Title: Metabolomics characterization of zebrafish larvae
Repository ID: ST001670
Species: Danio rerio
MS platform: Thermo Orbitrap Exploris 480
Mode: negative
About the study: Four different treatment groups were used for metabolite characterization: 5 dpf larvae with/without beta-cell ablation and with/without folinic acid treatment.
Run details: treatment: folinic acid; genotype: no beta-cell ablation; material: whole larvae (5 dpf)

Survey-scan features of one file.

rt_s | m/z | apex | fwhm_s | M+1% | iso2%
479 | 85.004 | 6.2e5 | 6 | - | -
482 | 85.004 | 6.4e5 | 5 | - | -
482 | 260.125 | 6.1e5 | 6 | 12 | -
490 | 154.062 | 2.5e6 | 49 | 7 | -
494 | 221.060 | 1.7e6 | 7 | 7 | 4
494 | 245.097 | 1.3e6 | 7 | - | -
495 | 198.106 | 2.7e6 | 6 | - | -
495 | 85.004 | 7.2e5 | 4 | - | -
503 | 194.906 | 9.5e5 | 44 | - | -
506 | 85.004 | 6.3e5 | 3 | - | -
524 | 141.017 | 1.0e6 | 51 | - | -
527 | 85.004 | 6.1e5 | 12 | - | -
544 | 128.960 | 1.0e6 | 4 | - | -
544 | 143.970 | 6.0e5 | 3 | - | -
548 | 128.960 | 1.6e6 | 9 | - | -
548 | 531.884 | 8.3e5 | 8 | - | -
548 | 520.867 | 6.7e5 | 11 | - | -
549 | 450.922 | 1.2e7 | 9 | - | -
549 | 548.899 | 5.7e6 | 9 | 13 | 33
549 | 436.906 | 4.9e6 | 10 | 7 | 29
549 | 452.920 | 3.5e6 | 9 | 11 | 11
549 | 646.876 | 2.7e6 | 8 | 20 | 43
549 | 433.907 | 1.3e6 | 9 | - | -
549 | 744.853 | 1.1e6 | 8 | - | -
549 | 634.860 | 6.5e5 | 9 | 14 | 18
550 | 103.040 | 1.5e6 | 5 | - | -
550 | 143.970 | 9.8e5 | 6 | - | -
550 | 85.004 | 6.8e5 | 8 | - | -
552 | 534.883 | 2.5e6 | 9 | - | -
552 | 632.860 | 1.4e6 | 9 | - | -
552 | 324.914 | 9.7e5 | 11 | - | -
552 | 422.891 | 9.7e5 | 11 | - | -
552 | 536.882 | 8.3e5 | 10 | 14 | -
553 | 125.960 | 8.1e5 | 13 | - | -
553 | 156.991 | 9.3e7 | 11 | 5 | 8
553 | 352.945 | 2.1e7 | 10 | 9 | 21
553 | 142.975 | 1.4e7 | 13 | 3 | 8
553 | 254.968 | 9.8e6 | 10 | 6 | 14
553 | 139.976 | 6.2e6 | 11 | 4 | 9
553 | 338.929 | 6.1e6 | 11 | 6 | 21
553 | 335.930 | 2.4e6 | 10 | - | -
553 | 240.952 | 2.0e6 | 11 | 5 | 16
553 | 451.925 | 1.4e6 | 9 | - | -
553 | 143.970 | 9.5e5 | 5 | - | -
554 | 408.911 | 5.9e5 | 5 | 8 | 29
555 | 128.960 | 1.4e6 | 7 | - | -
564 | 336.971 | 9.2e5 | 5 | 7 | 13
564 | 85.004 | 5.9e5 | 10 | - | -
565 | 238.994 | 1.1e6 | 12 | - | -
566 | 142.020 | 6.7e5 | 3 | - | -
568 | 112.986 | 1.3e6 | 8 | 3 | -
568 | 109.986 | 1.1e6 | 9 | 3 | -
568 | 127.997 | 7.0e5 | 7 | - | -
569 | 223.020 | 9.6e6 | 8 | 7 | 1
569 | 305.023 | 9.3e6 | 6 | 9 | 2
569 | 127.001 | 8.9e6 | 12 | - | -
569 | 387.026 | 5.2e6 | 4 | 12 | 3
569 | 291.008 | 3.6e6 | 7 | 8 | 2
569 | 373.010 | 2.7e6 | 7 | 8 | 2
569 | 209.004 | 2.5e6 | 9 | 6 | -
569 | 320.997 | 2.3e6 | 7 | 8 | 6
569 | 469.029 | 2.2e6 | 3 | 13 | 3
569 | 403.000 | 1.8e6 | 6 | 10 | 6
569 | 455.014 | 1.2e6 | 6 | 10 | 3
569 | 485.003 | 9.5e5 | 4 | 12 | 12
569 | 388.984 | 8.9e5 | 6 | 10 | 7
569 | 306.981 | 8.4e5 | 11 | 11 | 8
569 | 551.032 | 8.1e5 | 3 | 17 | 4
569 | 276.992 | 7.9e5 | 9 | 8 | 19
569 | 358.995 | 6.4e5 | 8 | 8 | 27
569 | 537.017 | 6.1e5 | 3 | 14 | -
569 | 470.987 | 5.9e5 | 5 | 11 | 10
570 | 141.017 | 3.1e7 | 10 | 4 | 1
570 | 124.002 | 7.5e6 | 12 | 3 | 1
572 | 185.043 | 6.3e5 | 13 | - | -
574 | 109.986 | 7.4e5 | 6 | - | -
574 | 112.986 | 7.7e5 | 8 | - | -
606 | 85.004 | 8.8e5 | 3 | - | -
636 | 119.035 | 6.3e5 | 7 | - | -
636 | 154.062 | 1.4e6 | 20 | - | -
636 | 96.970 | 8.6e5 | 4 | - | -
637 | 116.929 | 6.2e5 | 4 | - | -
638 | 145.098 | 3.1e6 | 10 | 7 | -
638 | 153.112 | 2.1e6 | 10 | - | -
638 | 155.002 | 2.2e6 | 109 | - | -
638 | 141.017 | 1.7e6 | 15 | - | -
638 | 119.035 | 6.1e5 | 8 | 6 | -
640 | 127.001 | 5.9e5 | 15 | - | -
641 | 203.056 | 1.6e6 | 27 | - | -
641 | 172.958 | 1.5e6 | 67 | - | -
641 | 195.051 | 1.0e6 | 49 | 7 | 2
646 | 173.104 | 1.8e6 | 14 | 7 | -
650 | 141.017 | 1.3e6 | 7 | - | -
650 | 96.970 | 7.1e5 | 6 | - | -
656 | 96.970 | 7.2e5 | 4 | - | -
659 | 116.929 | 7.6e5 | 9 | - | -
660 | 119.035 | 6.4e5 | 14 | - | -
664 | 116.929 | 9.1e5 | 5 | - | -
666 | 85.004 | 8.4e5 | 18 | - | -
672 | 96.970 | 6.4e5 | 17 | - | -
672 | 119.035 | 6.3e5 | 14 | - | -
675 | 116.929 | 1.0e6 | 5 | - | -
677 | 119.035 | 6.3e5 | 6 | 6 | -
684 | 116.929 | 1.0e6 | 12 | - | -
685 | 119.035 | 6.8e5 | 7 | - | -
686 | 145.963 | 2.3e6 | 115 | - | -
692 | 116.929 | 1.1e6 | 4 | - | -
697 | 119.035 | 6.6e5 | 11 | - | -
700 | 116.929 | 1.1e6 | 6 | - | -
701 | 119.035 | 7.1e5 | 5 | - | -
714 | 116.929 | 1.3e6 | 15 | - | -
714 | 236.953 | 7.0e5 | 96 | - | -
714 | 272.883 | 6.6e5 | 83 | - | -
718 | 116.929 | 1.2e6 | 10 | - | -
723 | 119.035 | 7.1e5 | 14 | - | -
728 | 141.017 | 1.8e6 | 80 | 5 | -
731 | 116.929 | 7.2e5 | 7 | - | -
731 | 127.001 | 7.0e5 | 131 | 4 | -
736 | 103.040 | 5.1e6 | 146 | 4 | 1
736 | 119.035 | 7.3e5 | 23 | - | -
738 | 116.929 | 8.1e5 | 14 | - | -
758 | 116.929 | 8.4e5 | 10 | - | -
758 | 240.871 | 1.2e6 | 40 | - | -
758 | 238.870 | 8.1e5 | 40 | - | -
758 | 237.871 | 8.0e5 | 40 | - | -
758 | 234.872 | 7.0e5 | 40 | - | -
769 | 116.929 | 1.1e6 | 18 | - | -
770 | 217.003 | 9.6e5 | 55 | - | -
771 | 201.026 | 1.6e6 | 25 | 12 | -
771 | 162.893 | 6.4e5 | 41 | - | -
772 | 141.017 | 1.6e6 | 16 | - | -
774 | 194.906 | 3.9e6 | 45 | - | -
774 | 195.906 | 6.2e5 | 44 | - | -
779 | 119.035 | 6.5e5 | 7 | - | -
896 | 145.963 | 2.2e6 | 91 | - | -
